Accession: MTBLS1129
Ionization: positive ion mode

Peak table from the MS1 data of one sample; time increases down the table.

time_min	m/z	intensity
2.84	497.232	3.9e3
2.85	506.231	2.0e4
2.85	350.473	9.7e3
2.85	376.562	9.2e3
2.85	564.337	7.4e3
2.85	441.270	6.7e3
2.85	575.332	6.0e3
2.85	525.203	5.3e3
2.85	727.339	3.7e3
2.86	552.737	4.0e3
2.86	374.152	2.2e4
2.86	560.724	1.2e4
2.86	430.560	8.5e3
2.86	491.250	5.4e3
2.86	587.517	4.4e3
2.86	386.802	4.1e3
2.86	565.605	4.1e3
2.86	424.556	3.8e3
2.87	554.264	2.0e4
2.87	481.223	1.9e4
2.87	961.422	1.4e4
2.87	333.797	1.2e4
2.87	645.334	1.1e4
2.87	587.312	7.2e3
2.87	629.846	6.8e3
2.87	491.504	5.4e3
2.87	526.306	4.4e3
2.87	777.865	4.2e3
2.87	346.447	4.0e3
2.87	425.436	3.6e3
2.87	469.501	3.2e4
2.87	454.238	1.7e4
2.87	625.662	1.5e4
2.87	398.695	1.5e4
2.87	470.252	9.4e3
2.87	501.607	8.9e3
2.87	826.349	5.2e3
2.87	408.431	5.1e3
2.87	388.697	4.9e3
2.87	492.209	4.6e3
2.87	478.988	4.5e3
2.88	804.364	2.6e4
2.88	322.353	1.8e4
2.88	796.383	1.8e4
2.88	531.255	1.7e4
2.88	549.230	1.7e4
2.88	322.554	1.7e4
2.88	403.441	1.5e4
2.88	412.177	1.4e4
2.88	398.943	1.4e4
2.88	823.335	1.3e4
2.88	412.427	1.3e4
2.88	442.558	1.2e4
2.88	663.333	1.1e4
2.88	815.355	9.1e3
2.88	322.755	8.3e3
2.88	543.906	7.6e3
2.88	594.805	6.5e3
2.88	491.750	6.0e3
2.88	443.222	6.0e3
2.88	408.182	5.4e3
2.88	388.949	5.4e3
2.88	416.230	4.6e3
2.88	406.937	4.3e3
2.88	807.372	3.6e3
2.88	469.255	3.6e3
2.89	487.554	5.8e3
2.89	472.756	4.9e3
2.89	328.155	4.8e3
2.89	671.741	4.5e3
2.89	671.942	4.2e3
2.89	452.282	1.3e4
2.89	562.627	7.2e3
2.89	577.550	4.2e3
2.90	680.854	6.8e3
2.90	525.284	1.7e4
2.90	407.455	1.2e4
2.90	445.256	3.8e3
2.91	520.332	2.7e4
2.91	407.709	1.0e4
2.91	542.941	6.5e3
2.91	445.262	4.3e3
2.91	231.907	3.8e3
2.91	445.011	3.8e3
2.91	583.796	1.6e4
2.91	583.546	1.2e4
2.91	553.326	1.2e4
2.91	777.721	4.6e3
2.92	593.285	4.5e3
2.92	750.872	2.9e4
2.92	513.567	1.1e4
2.92	572.812	7.4e3
2.92	239.969	5.8e3
2.92	591.787	4.5e3
2.92	500.919	3.8e3
2.92	770.346	3.6e3
2.93	471.009	2.5e4
2.93	406.679	1.8e4
2.93	475.185	1.1e4
2.93	756.378	8.8e3
